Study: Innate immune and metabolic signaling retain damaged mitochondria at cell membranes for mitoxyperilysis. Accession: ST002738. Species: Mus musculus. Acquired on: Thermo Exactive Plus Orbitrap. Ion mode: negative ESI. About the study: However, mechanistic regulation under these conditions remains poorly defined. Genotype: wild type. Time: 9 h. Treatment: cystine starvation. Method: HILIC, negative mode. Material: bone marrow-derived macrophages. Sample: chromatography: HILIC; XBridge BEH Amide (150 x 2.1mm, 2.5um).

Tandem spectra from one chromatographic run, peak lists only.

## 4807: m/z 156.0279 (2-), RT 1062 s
strong (>30%): 74.024
medium (5-30%): 59.013

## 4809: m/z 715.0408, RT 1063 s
strong (>30%): 141.017
medium (5-30%): 59.013 223.020

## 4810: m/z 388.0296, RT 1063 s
strong (>30%): 59.013 141.017 142.020
medium (5-30%): 60.017

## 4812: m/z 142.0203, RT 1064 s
strong (>30%): 59.013 60.017
weak (<5%): 142.020

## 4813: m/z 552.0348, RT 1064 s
strong (>30%): 141.017 142.020
medium (5-30%): 59.013
weak (<5%): 60.017 223.020 224.023

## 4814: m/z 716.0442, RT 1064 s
strong (>30%): 141.017
medium (5-30%): 59.013 142.020 223.020
weak (<5%): 60.017 224.023

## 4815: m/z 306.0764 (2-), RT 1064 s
strong (>30%): 59.013 60.017 141.017 142.020
medium (5-30%): 128.035 143.046
weak (<5%): 74.024 86.025 99.056 141.067 146.046 153.067 160.007 166.099 167.046 177.034 179.046 210.089

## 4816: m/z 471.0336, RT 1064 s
strong (>30%): 59.013 141.017 143.021
medium (5-30%): 60.017 61.018 142.020

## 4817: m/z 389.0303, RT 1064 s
strong (>30%): 59.013 141.017 143.021
medium (5-30%): 60.017 61.018 142.020

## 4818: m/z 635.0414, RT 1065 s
strong (>30%): 141.017
medium (5-30%): 59.013 142.020 143.021
weak (<5%): 60.017 61.018 223.020 224.024 225.024

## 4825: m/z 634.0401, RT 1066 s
strong (>30%): 141.017 142.020
medium (5-30%): 59.013
weak (<5%): 60.017 223.020 224.023

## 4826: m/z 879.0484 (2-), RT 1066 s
strong (>30%): 141.017
medium (5-30%): 223.020
weak (<5%): 305.023 386.943 468.946

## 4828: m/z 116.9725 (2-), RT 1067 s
strong (>30%): 59.013
medium (5-30%): 73.029 116.972
weak (<5%): 59.417 62.351 64.452 64.924 66.604 66.878 67.929 70.006 74.962 83.459 99.009 126.472

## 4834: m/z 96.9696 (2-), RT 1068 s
strong (>30%): 78.959
medium (5-30%): 96.970
weak (<5%): 59.013

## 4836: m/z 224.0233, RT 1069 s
strong (>30%): 59.013 60.017
medium (5-30%): 141.017 142.020

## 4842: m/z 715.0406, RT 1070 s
strong (>30%): 141.017
medium (5-30%): 59.013 223.020
weak (<5%): 304.940 386.943

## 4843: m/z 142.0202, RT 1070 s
strong (>30%): 59.013 60.017
weak (<5%): 142.020

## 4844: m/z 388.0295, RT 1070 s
strong (>30%): 59.013 141.017 142.020
medium (5-30%): 60.017

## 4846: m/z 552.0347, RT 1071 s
strong (>30%): 141.017 142.020
medium (5-30%): 59.013
weak (<5%): 60.017 223.020 224.023

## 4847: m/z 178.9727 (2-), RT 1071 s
strong (>30%): 96.970
medium (5-30%): 78.959

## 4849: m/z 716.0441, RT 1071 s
strong (>30%): 141.017
medium (5-30%): 59.013 142.020 223.020
weak (<5%): 60.017 224.023 304.940 386.943 387.946

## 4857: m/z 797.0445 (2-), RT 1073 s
strong (>30%): 141.017
medium (5-30%): 59.013 223.020 386.943
weak (<5%): 304.940 305.023 322.950 468.946

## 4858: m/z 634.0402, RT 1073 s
strong (>30%): 141.017 142.020
medium (5-30%): 59.013
weak (<5%): 60.017 223.020 224.023 304.940

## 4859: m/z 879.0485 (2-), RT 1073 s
strong (>30%): 141.017
medium (5-30%): 223.020 386.943
weak (<5%): 304.940 305.023 468.946

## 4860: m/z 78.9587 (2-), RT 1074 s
strong (>30%): 78.959

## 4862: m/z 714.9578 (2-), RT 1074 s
strong (>30%): 141.017
medium (5-30%): 59.013 223.020
weak (<5%): 304.940 386.943

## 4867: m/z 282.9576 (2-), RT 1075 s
strong (>30%): 59.013 78.959 200.955
weak (<5%): 118.951 118.970 141.017

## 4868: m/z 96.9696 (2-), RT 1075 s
strong (>30%): 78.959
medium (5-30%): 96.970

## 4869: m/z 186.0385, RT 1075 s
strong (>30%): 104.035
medium (5-30%): 74.024

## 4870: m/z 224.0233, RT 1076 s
strong (>30%): 59.013 60.017
medium (5-30%): 141.017 142.020
weak (<5%): 96.970 104.035 141.995

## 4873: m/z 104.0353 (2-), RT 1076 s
strong (>30%): 74.024 104.035
medium (5-30%): 72.009

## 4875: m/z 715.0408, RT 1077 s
strong (>30%): 141.017
medium (5-30%): 59.013 223.020
weak (<5%): 304.940 386.943

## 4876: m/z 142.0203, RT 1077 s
strong (>30%): 59.013 60.017
weak (<5%): 142.020

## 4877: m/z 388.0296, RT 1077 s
strong (>30%): 59.013 141.017 142.020
medium (5-30%): 60.017

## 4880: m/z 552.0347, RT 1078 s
strong (>30%): 141.017 142.020
medium (5-30%): 59.013
weak (<5%): 60.017 223.020 224.023

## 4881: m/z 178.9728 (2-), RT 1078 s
strong (>30%): 96.970
medium (5-30%): 78.959

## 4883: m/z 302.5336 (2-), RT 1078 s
strong (>30%): 78.959 96.970 111.020 158.926 282.039
medium (5-30%): 175.072 176.936 244.002 260.957 262.012 272.957 300.049 341.979 362.005
weak (<5%): 112.023 174.980 280.023 380.017

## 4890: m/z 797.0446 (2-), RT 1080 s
strong (>30%): 141.017
medium (5-30%): 59.013 223.020 386.943
weak (<5%): 304.940 305.023 468.946

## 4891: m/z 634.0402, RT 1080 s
strong (>30%): 141.017 142.020
medium (5-30%): 59.013
weak (<5%): 60.017 223.020 224.024 304.940

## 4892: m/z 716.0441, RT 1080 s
strong (>30%): 141.017
medium (5-30%): 59.013 142.020 223.020
weak (<5%): 60.017 224.023 304.940 386.943 387.947

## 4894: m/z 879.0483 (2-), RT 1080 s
strong (>30%): 141.017
medium (5-30%): 223.020 305.023 386.943 468.946
weak (<5%): 304.940 387.026 550.949 632.954

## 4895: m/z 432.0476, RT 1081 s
strong (>30%): 104.035 186.039
medium (5-30%): 141.017
weak (<5%): 59.013 74.024 181.989 304.053 350.041

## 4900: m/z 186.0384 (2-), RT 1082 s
strong (>30%): 104.035
medium (5-30%): 74.024
weak (<5%): 72.009

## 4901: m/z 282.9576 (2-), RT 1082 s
strong (>30%): 59.013 78.959 200.955
weak (<5%): 118.970 141.017

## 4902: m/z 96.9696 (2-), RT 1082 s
strong (>30%): 78.959
medium (5-30%): 96.970

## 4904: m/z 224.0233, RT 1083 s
strong (>30%): 59.013 60.017
medium (5-30%): 141.017 142.020
weak (<5%): 96.970 104.035

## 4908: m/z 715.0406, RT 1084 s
strong (>30%): 141.017
medium (5-30%): 59.013 223.020
weak (<5%): 304.940 386.943

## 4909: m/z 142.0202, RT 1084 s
strong (>30%): 59.013 60.017
weak (<5%): 142.020

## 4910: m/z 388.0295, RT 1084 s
strong (>30%): 59.013 141.017 142.020
medium (5-30%): 60.017

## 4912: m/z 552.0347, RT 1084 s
strong (>30%): 141.017 142.020
medium (5-30%): 59.013
weak (<5%): 60.017 223.020 224.024

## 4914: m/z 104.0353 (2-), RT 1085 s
strong (>30%): 74.024 104.035
medium (5-30%): 72.009

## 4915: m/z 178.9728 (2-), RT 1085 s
strong (>30%): 96.970
medium (5-30%): 78.959

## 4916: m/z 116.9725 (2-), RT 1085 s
strong (>30%): 59.013
medium (5-30%): 73.029 116.973
weak (<5%): 51.128 52.000 63.755 71.050 71.072 80.450 86.332 95.148 112.278 130.061

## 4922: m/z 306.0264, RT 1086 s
strong (>30%): 59.013 60.017 141.017 142.020
weak (<5%): 128.035 143.046

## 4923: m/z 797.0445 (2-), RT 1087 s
strong (>30%): 141.017
medium (5-30%): 59.013 223.020 386.943
weak (<5%): 304.940 305.023

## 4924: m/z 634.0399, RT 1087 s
strong (>30%): 141.017 142.020
medium (5-30%): 59.013
weak (<5%): 60.017 223.020 224.023

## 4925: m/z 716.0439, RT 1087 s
strong (>30%): 141.017
medium (5-30%): 59.013 142.020
weak (<5%): 60.017 223.020 224.024 304.939 386.943

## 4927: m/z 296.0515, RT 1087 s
strong (>30%): 140.012 214.049
medium (5-30%): 78.959 152.996
weak (<5%): 131.046 171.007

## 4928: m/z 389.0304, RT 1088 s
strong (>30%): 59.013 141.017 143.021
medium (5-30%): 60.017 61.018 142.020
weak (<5%): 225.049

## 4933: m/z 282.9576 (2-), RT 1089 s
strong (>30%): 59.013 78.959 200.955
weak (<5%): 118.970 141.017
